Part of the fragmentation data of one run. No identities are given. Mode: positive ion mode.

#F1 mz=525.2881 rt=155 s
M (5–20 %): [85.041, 153.056, 209.043, 232.988, 294.154, 297.291, 311.137, 374.929, 382.797, 382.849, 401.008, 435.987, 449.001, 454.931, 522.931, 523.178, 523.314]
VS (> 50 %): [525.286]

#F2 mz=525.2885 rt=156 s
M (5–20 %): [84.045, 133.085, 156.998, 218.959, 228.132, 288.996, 290.892, 332.110, 345.151, 358.827, 368.944, 373.929, 402.221, 430.974, 462.816, 483.248, 509.837]
VS (> 50 %): [525.287]

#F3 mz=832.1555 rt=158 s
M (5–20 %): [175.040, 207.093, 209.119, 212.134, 260.913, 513.063, 513.929, 528.903, 530.892, 583.096, 605.930, 608.340, 660.820, 680.162, 717.228, 828.409]
S (20–50 %): [644.024]
VS (> 50 %): [211.128]

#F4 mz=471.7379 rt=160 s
M (5–20 %): [158.085, 160.077, 169.075, 196.082, 197.018, 245.197, 302.164, 303.083, 306.111, 324.143, 341.179, 343.955, 347.921, 448.697, 462.740]
S (20–50 %): [296.148]
VS (> 50 %): [86.095, 132.101]

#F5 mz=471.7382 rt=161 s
M (5–20 %): [130.062, 132.922, 201.126, 288.139, 295.042, 307.008, 323.097, 324.153, 335.650, 358.133, 367.950, 392.194, 397.177, 435.184, 452.702, 471.733]
VS (> 50 %): [86.095, 132.102]

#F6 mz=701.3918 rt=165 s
M (5–20 %): [84.079, 167.114, 175.031, 257.050, 276.846, 342.934, 490.805, 491.944, 519.277, 535.797, 599.812, 616.975, 624.049, 644.962, 645.011, 682.418, 684.996]
VS (> 50 %): [644.014]

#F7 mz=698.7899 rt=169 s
M (5–20 %): [132.987, 134.020, 177.086, 187.088, 315.126, 324.981, 348.210, 408.881, 441.254, 495.194, 601.003, 648.516, 654.259, 657.029, 663.021, 668.916, 692.260]
VS (> 50 %): [644.010]

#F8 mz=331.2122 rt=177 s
M (5–20 %): [118.990, 140.985, 158.995, 171.992, 189.055, 198.074, 229.095, 236.070, 241.093, 246.906, 283.108, 284.909, 295.199, 296.141, 300.100, 301.113, 313.219]
VS (> 50 %): [331.209]

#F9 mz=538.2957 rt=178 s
S (20–50 %): [185.092, 261.155, 310.909, 357.034, 466.080]
VS (> 50 %): [233.079, 266.168, 314.951, 323.120, 327.122, 344.831, 423.001, 431.709, 437.907, 438.651, 453.049, 470.743, 492.155]

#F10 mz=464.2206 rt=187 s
W (≤ 5 %): [183.092, 209.103, 257.122, 291.152, 406.220]
M (5–20 %): [241.194, 261.126, 269.124, 269.235, 271.098, 288.162, 292.154, 298.125, 386.197, 404.195, 408.503]
VS (> 50 %): [297.123, 464.218]

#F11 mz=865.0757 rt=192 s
S (20–50 %): [84.044, 127.088, 130.064, 155.081, 159.095, 226.155, 647.759, 687.377, 752.384, 857.466, 859.759, 860.892]
VS (> 50 %): [102.054, 120.080, 129.102, 136.077, 373.209, 755.377]

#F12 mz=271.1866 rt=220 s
M (5–20 %): [111.080, 253.179, 254.251, 256.282]
VS (> 50 %): [271.189]

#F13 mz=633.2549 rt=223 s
M (5–20 %): [83.021, 156.139, 166.084, 206.101, 231.109, 272.126, 300.150, 303.130, 377.244, 411.149, 422.804, 427.126, 462.955, 468.148, 480.990, 488.274]
VS (> 50 %): [299.137, 633.251]

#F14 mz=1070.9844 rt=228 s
S (20–50 %): [120.080, 136.075, 166.087, 199.104, 416.224, 460.275, 737.318, 794.552, 848.655, 868.473, 1020.043, 1032.067, 1032.829, 1036.212, 1050.279, 1060.751, 1061.615]
VS (> 50 %): [288.153]

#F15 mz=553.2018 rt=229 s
M (5–20 %): [319.208, 331.185, 335.978, 347.181, 353.852, 376.871, 413.172, 434.012, 454.174, 488.280, 489.199, 503.048, 515.310, 525.053, 551.265]
S (20–50 %): [377.169, 378.172]
VS (> 50 %): [553.203]

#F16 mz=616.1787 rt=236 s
M (5–20 %): [225.932, 288.919, 316.948, 331.949, 336.163, 414.963, 419.893, 449.205, 460.994, 476.006, 477.986, 517.295, 549.076, 557.153, 558.012, 558.164, 597.922]
VS (> 50 %): [616.174]

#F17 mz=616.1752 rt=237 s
W (≤ 5 %): [185.951, 225.165, 249.922, 252.929, 263.951, 287.939, 336.275, 351.950, 398.807, 455.992, 497.136, 521.007, 558.163]
M (5–20 %): [289.940, 475.995, 557.156, 614.183]
VS (> 50 %): [616.176]

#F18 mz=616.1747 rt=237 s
W (≤ 5 %): [168.971, 211.931, 336.947, 351.958, 393.969, 449.952, 464.855, 464.990, 472.964, 498.153, 541.191, 569.702, 603.346]
M (5–20 %): [413.979, 557.164, 558.168, 614.178]
VS (> 50 %): [616.177]

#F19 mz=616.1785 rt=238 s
W (≤ 5 %): [181.041, 246.920, 267.941, 305.172, 393.970, 400.772, 492.996, 555.053]
M (5–20 %): [225.927, 287.941, 351.962, 415.969, 477.990, 498.145, 555.186, 557.163, 614.180]
VS (> 50 %): [616.180]

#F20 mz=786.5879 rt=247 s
M (5–20 %): [120.079, 185.078, 193.134, 217.081, 359.194, 450.246, 551.343, 640.984, 714.450, 730.021]
S (20–50 %): [681.443, 705.175, 753.837, 763.823, 765.049, 778.787, 779.459]
VS (> 50 %): [184.074]

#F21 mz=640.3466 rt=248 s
M (5–20 %): [134.061, 152.066, 206.099, 391.959, 466.739, 479.292, 538.290, 556.247, 569.324, 597.817, 622.316]
S (20–50 %): [140.069, 557.309, 604.328, 605.333]
VS (> 50 %): [337.276, 556.304, 640.344]

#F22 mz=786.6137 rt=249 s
M (5–20 %): [112.072, 145.097, 159.088, 201.128, 217.076, 224.184, 330.148, 573.440, 585.329, 605.799, 606.976, 626.295, 651.406, 714.748, 738.941, 762.897, 781.345]
VS (> 50 %): [184.073]

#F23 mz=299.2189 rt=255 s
M (5–20 %): [77.006, 81.071, 95.087, 142.028, 150.102, 162.046, 193.156, 218.885, 263.221, 281.217, 282.130, 282.266, 297.252]
VS (> 50 %): [299.220]

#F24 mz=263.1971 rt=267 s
M (5–20 %): [136.118, 149.096, 155.974, 157.850, 216.120, 259.121]
S (20–50 %): [219.174]
VS (> 50 %): [263.197]

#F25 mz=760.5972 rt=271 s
M (5–20 %): [86.093, 87.101, 125.005, 127.086, 129.103, 168.070, 282.890, 342.883, 410.244, 480.249, 532.287, 543.283, 622.042, 656.370, 691.186, 740.016]
S (20–50 %): [185.080]
VS (> 50 %): [184.074]

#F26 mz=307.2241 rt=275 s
M (5–20 %): [83.021, 83.083, 93.069, 105.054, 109.099, 122.013, 141.069, 155.105, 245.117, 261.132, 263.061, 273.913, 291.238, 292.179, 294.839, 305.212]
VS (> 50 %): [307.224]

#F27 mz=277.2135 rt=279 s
W (≤ 5 %): [218.923]
M (5–20 %): [80.947, 119.085, 179.145, 192.907, 254.150, 254.988, 274.271, 275.182]
VS (> 50 %): [277.213]

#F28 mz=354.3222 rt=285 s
M (5–20 %): [77.007, 85.101, 95.009, 97.099, 105.068, 121.069, 123.114, 147.083, 212.252, 221.185, 245.229, 295.279, 306.800, 331.348, 332.242, 335.295, 352.253]
VS (> 50 %): [331.303]

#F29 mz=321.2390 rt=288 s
M (5–20 %): [125.096, 143.107, 149.132, 233.942, 243.052, 253.187, 318.292, 319.112]
S (20–50 %): [319.221]
VS (> 50 %): [321.238]

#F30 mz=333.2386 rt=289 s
W (≤ 5 %): [180.919, 211.153, 241.274, 252.239, 272.849, 313.299, 318.231, 331.299]
M (5–20 %): [98.097, 140.970, 207.217, 241.089, 272.907, 292.160, 331.228]
VS (> 50 %): [333.240]

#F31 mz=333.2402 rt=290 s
W (≤ 5 %): [161.135, 177.096, 179.067, 184.891, 189.164, 243.060, 301.127, 308.867, 317.283, 318.284, 331.224, 331.309]
M (5–20 %): [83.021]
VS (> 50 %): [333.240]

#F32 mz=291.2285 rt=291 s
W (≤ 5 %): [147.115, 230.811]
M (5–20 %): [154.005, 211.104, 247.980, 273.189]
VS (> 50 %): [291.229]

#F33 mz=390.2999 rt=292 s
M (5–20 %): [126.024, 132.983, 193.126, 221.092, 231.176, 273.968, 277.220, 314.758, 319.871, 327.177, 331.882, 332.223, 355.250, 357.277, 376.323, 388.245, 388.323]
VS (> 50 %): [390.298]

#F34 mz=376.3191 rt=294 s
W (≤ 5 %): [175.151, 181.010, 243.175, 300.272, 318.254, 321.198, 331.254, 361.271, 373.228, 374.384]
M (5–20 %): [135.002, 230.893, 315.097]
VS (> 50 %): [376.320]

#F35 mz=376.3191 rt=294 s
W (≤ 5 %): [215.771, 319.264]
M (5–20 %): [139.120, 159.973, 170.987, 215.143, 215.916, 224.957, 315.186, 367.840]
VS (> 50 %): [376.320]

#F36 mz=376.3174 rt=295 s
W (≤ 5 %): [177.084, 353.131]
M (5–20 %): [83.048, 85.061, 90.977, 177.937, 245.189, 272.241, 341.243, 343.210, 343.261]
VS (> 50 %): [376.318]

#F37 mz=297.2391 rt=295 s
M (5–20 %): [85.099, 109.095, 127.075, 147.118, 167.175, 187.964, 217.855, 221.238, 235.240, 245.225, 271.113, 280.267, 281.241, 295.083]
VS (> 50 %): [297.240]

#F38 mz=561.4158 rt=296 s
M (5–20 %): [114.066, 141.122, 263.098, 264.191, 280.698, 281.133, 337.200, 356.313, 383.155, 401.187, 403.162, 438.280, 492.174, 505.311, 543.406, 544.403]
S (20–50 %): [559.403]
VS (> 50 %): [561.416]

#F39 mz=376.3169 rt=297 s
W (≤ 5 %): [101.928, 130.072, 161.015, 201.125, 221.163, 285.179, 289.920, 314.097, 334.865, 356.292, 370.183, 373.694, 374.278]
M (5–20 %): [206.085]
VS (> 50 %): [376.318]

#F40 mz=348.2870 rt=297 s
M (5–20 %): [147.107, 273.821, 307.217, 336.703]
VS (> 50 %): [348.288]

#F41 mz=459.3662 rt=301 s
M (5–20 %): [135.114, 136.051, 143.110, 175.148, 179.146, 181.175, 193.160, 221.152, 225.190, 245.224, 306.082, 352.146, 404.360, 457.282]
S (20–50 %): [123.115, 263.240, 299.258]
VS (> 50 %): [281.247]

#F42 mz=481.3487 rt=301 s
W (≤ 5 %): [93.071, 155.147, 203.147, 261.148, 261.174, 277.215, 281.243, 317.277, 321.238, 337.237, 433.361, 465.350]
M (5–20 %): [299.265, 339.249, 405.336, 479.341, 479.368]
VS (> 50 %): [481.351]

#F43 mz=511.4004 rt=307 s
M (5–20 %): [205.190, 280.234, 299.261, 327.267, 339.236, 343.259, 345.274, 351.249, 353.303, 440.381, 475.359, 477.400, 491.370, 494.397, 508.362]
S (20–50 %): [493.390, 509.333]
VS (> 50 %): [509.380]

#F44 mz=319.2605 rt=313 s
M (5–20 %): [98.109, 109.099, 123.113, 141.128, 173.128, 177.141, 205.157, 235.040, 235.097, 253.253, 298.299, 300.179, 302.233]
VS (> 50 %): [319.262]

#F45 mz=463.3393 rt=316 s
M (5–20 %): [239.155, 247.164, 275.200, 293.211, 303.226, 317.243, 363.322, 387.330, 403.354, 417.382, 419.371, 429.346, 431.347, 449.368, 461.324, 461.360]
S (20–50 %): [183.100]
VS (> 50 %): [463.339]

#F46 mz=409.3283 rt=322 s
M (5–20 %): [97.099, 104.864, 107.962, 136.116, 153.161, 168.068, 195.174, 240.042, 256.833, 307.274, 319.200, 347.322, 363.178, 371.297, 374.298, 382.323, 407.313]
VS (> 50 %): [409.330]

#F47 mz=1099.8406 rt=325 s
W (≤ 5 %): [496.361, 631.456, 635.484]
M (5–20 %): [559.393, 563.425, 564.428, 633.470]
S (20–50 %): [562.419]
VS (> 50 %): [561.413]

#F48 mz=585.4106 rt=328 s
M (5–20 %): [181.165, 281.237, 303.175, 327.235, 337.230, 337.253, 339.252, 362.233, 363.307, 383.201, 465.301, 569.496, 581.687, 582.883, 583.269, 583.387]
VS (> 50 %): [361.232, 585.411]

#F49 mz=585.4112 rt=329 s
W (≤ 5 %): [583.258, 583.393]
M (5–20 %): [339.247, 362.234]
VS (> 50 %): [361.233, 585.410]

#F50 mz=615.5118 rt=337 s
M (5–20 %): [143.106, 183.134, 195.099, 279.232, 295.062, 317.208, 335.225, 577.337, 599.481]
S (20–50 %): [281.244, 295.225, 296.231, 299.258, 336.223, 338.237, 339.248]
VS (> 50 %): [337.238, 613.446]

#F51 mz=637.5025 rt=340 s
W (≤ 5 %): [203.027, 207.174, 259.112, 260.190, 267.061, 290.153, 321.071, 329.823, 354.237, 572.347, 597.088, 603.508, 617.273, 634.419, 635.269]
M (5–20 %): [634.475]
S (20–50 %): [635.484]
VS (> 50 %): [637.500]

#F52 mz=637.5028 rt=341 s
W (≤ 5 %): [100.113, 277.222, 281.138, 337.164, 339.250, 354.233, 355.240, 359.246, 361.239, 362.237, 383.200, 437.370, 558.288, 589.480, 635.775]
M (5–20 %): [634.478]
S (20–50 %): [635.486]
VS (> 50 %): [637.502]

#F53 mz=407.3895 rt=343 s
M (5–20 %): [83.088, 143.105, 161.132, 167.182, 179.140, 189.126, 189.161, 211.163, 231.211, 264.287, 347.182, 356.147, 405.250]
S (20–50 %): [97.099, 113.094, 125.130, 193.155]
VS (> 50 %): [405.376]

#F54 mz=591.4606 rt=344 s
W (≤ 5 %): [312.219, 340.253]
M (5–20 %): [277.220, 279.233, 295.228, 311.218, 391.357, 403.360, 405.371, 435.347, 557.456, 575.469, 576.467, 577.485, 589.446]
S (20–50 %): [339.250, 559.469]
VS (> 50 %): [591.460]

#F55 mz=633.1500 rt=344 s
W (≤ 5 %): [178.022, 285.008, 299.062, 335.222, 353.235, 356.064, 358.074, 446.127, 608.380, 615.455, 631.342]
M (5–20 %): [223.064, 355.069, 357.062, 373.092, 374.101]
S (20–50 %): [631.455]
VS (> 50 %): [633.151]

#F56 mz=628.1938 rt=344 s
M (5–20 %): [203.019, 208.032, 225.042, 273.059, 281.051, 297.087, 299.061, 356.063, 357.070, 359.026, 373.105, 445.122, 626.414]
S (20–50 %): [223.063, 372.099, 391.202]
VS (> 50 %): [355.068, 371.100]

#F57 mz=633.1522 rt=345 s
W (≤ 5 %): [176.154, 199.024, 281.214, 301.054, 317.212, 335.158, 337.170, 353.233, 429.086, 473.367, 475.327]
M (5–20 %): [299.059, 339.185, 358.064, 373.093, 630.482, 631.462]
VS (> 50 %): [633.148]

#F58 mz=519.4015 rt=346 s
W (≤ 5 %): [203.186, 241.163, 247.167, 257.177, 301.222, 475.405, 487.404, 505.423, 517.450]
M (5–20 %): [237.146, 240.167, 303.228, 304.230, 321.242, 377.261]
S (20–50 %): [517.379]
VS (> 50 %): [239.161, 519.403]

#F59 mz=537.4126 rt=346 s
W (≤ 5 %): [95.084, 135.116, 175.007, 211.134, 281.250, 282.283, 291.150, 340.247, 425.367, 445.533, 521.413, 535.381]
M (5–20 %): [251.046, 261.142, 299.251, 339.249, 363.180]
VS (> 50 %): [537.410]

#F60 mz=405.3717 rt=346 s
M (5–20 %): [109.100, 137.137, 149.120, 181.123, 187.143, 197.079, 207.206, 235.242, 263.274, 267.191, 293.252, 294.257, 322.281, 335.311, 338.339, 385.333, 403.315]
VS (> 50 %): [405.373]

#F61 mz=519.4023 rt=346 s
W (≤ 5 %): [97.094, 238.150, 245.245, 304.232, 378.268, 390.183, 516.376]
M (5–20 %): [237.145, 240.161, 293.208, 377.263, 517.390]
S (20–50 %): [303.229]
VS (> 50 %): [239.161, 519.402]

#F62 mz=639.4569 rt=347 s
W (≤ 5 %): [140.065, 323.109, 324.117, 325.215, 358.202, 360.226, 603.456, 607.174, 635.493, 636.147, 637.144, 637.359]
M (5–20 %): [359.216, 361.237, 636.481, 637.493]
S (20–50 %): [637.439]
VS (> 50 %): [639.455]

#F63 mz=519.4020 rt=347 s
W (≤ 5 %): [304.234]
M (5–20 %): [237.142, 240.167, 377.264, 517.388]
S (20–50 %): [303.229]
VS (> 50 %): [239.162, 519.402]

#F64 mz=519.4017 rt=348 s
W (≤ 5 %): [304.233]
M (5–20 %): [240.165, 303.224, 517.383]
VS (> 50 %): [239.162, 519.403]

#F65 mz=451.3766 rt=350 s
W (≤ 5 %): [149.131, 156.984, 196.066, 342.765, 365.305, 379.189, 392.238, 407.385]
M (5–20 %): [93.070, 147.101, 194.205, 217.131, 219.029, 305.097, 363.378, 437.140, 449.211]
VS (> 50 %): [451.377]

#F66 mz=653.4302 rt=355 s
W (≤ 5 %): [170.993, 301.093, 338.345, 361.155, 390.187, 579.514]
M (5–20 %): [281.248, 371.173, 374.189, 375.180, 389.183, 394.200, 651.412]
S (20–50 %): [373.188, 392.203, 393.197, 653.432]
VS (> 50 %): [391.199]

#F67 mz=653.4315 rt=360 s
W (≤ 5 %): [189.011, 215.059, 239.057, 269.109]
M (5–20 %): [263.241, 281.244, 317.270, 371.172, 373.191, 374.194, 375.181, 389.177, 394.194, 651.437]
S (20–50 %): [392.202, 393.194, 653.428]
VS (> 50 %): [391.199]

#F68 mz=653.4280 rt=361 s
M (5–20 %): [115.068, 203.035, 264.276, 281.257, 299.254, 371.168, 375.192, 392.204, 393.284, 394.206, 579.491, 599.480, 621.443]
S (20–50 %): [373.189, 374.191]
VS (> 50 %): [391.198, 393.195, 653.431]

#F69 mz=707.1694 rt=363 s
W (≤ 5 %): [223.065, 225.042, 239.093, 266.997, 298.082, 299.062, 355.076, 372.105, 374.100, 429.093, 431.079, 447.133, 703.546]
M (5–20 %): [356.064, 357.068, 371.107, 373.099]
VS (> 50 %): [707.170]

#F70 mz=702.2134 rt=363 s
M (5–20 %): [341.021, 359.035, 430.093]
S (20–50 %): [149.047, 281.050, 286.009, 297.082, 299.061, 356.070, 372.103, 429.085, 446.122, 664.460]
VS (> 50 %): [223.063, 355.070, 371.103, 445.127, 663.446]

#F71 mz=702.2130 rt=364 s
S (20–50 %): [225.048, 266.997, 281.051, 297.081, 299.065, 356.066, 359.029, 361.026, 373.101, 432.092, 446.116, 664.456, 665.463]
VS (> 50 %): [223.062, 355.068, 371.098, 445.121, 663.450]

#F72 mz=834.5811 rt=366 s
M (5–20 %): [184.072, 186.997, 209.991, 268.271, 331.115, 356.064, 610.665, 651.547, 663.460, 665.471, 695.314, 775.499, 776.509, 780.581, 831.423]
S (20–50 %): [146.980, 575.505]
VS (> 50 %): [834.593]

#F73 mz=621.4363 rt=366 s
M (5–20 %): [340.251, 540.006]
S (20–50 %): [339.250]
VS (> 50 %): [619.492]

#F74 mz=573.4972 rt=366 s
M (5–20 %): [97.102, 173.122, 257.188, 279.231, 287.271, 291.200, 295.272, 405.382, 523.451, 557.465, 560.472, 570.437, 571.208, 571.434]
S (20–50 %): [513.466, 541.455]
VS (> 50 %): [559.470, 573.496]

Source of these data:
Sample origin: Homo sapiens
Acquired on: maXis
Preparation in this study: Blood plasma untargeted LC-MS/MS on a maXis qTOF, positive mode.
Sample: time: 030 min after dosing; material: blood plasma; treatment: probe drugs (omeprazole, dextromethorphan, caffeine, midazolam); clinical group: after antibiotics; method: LC-MS/MS positive mode maXis
Title: INN - Drug Metabolism Blood
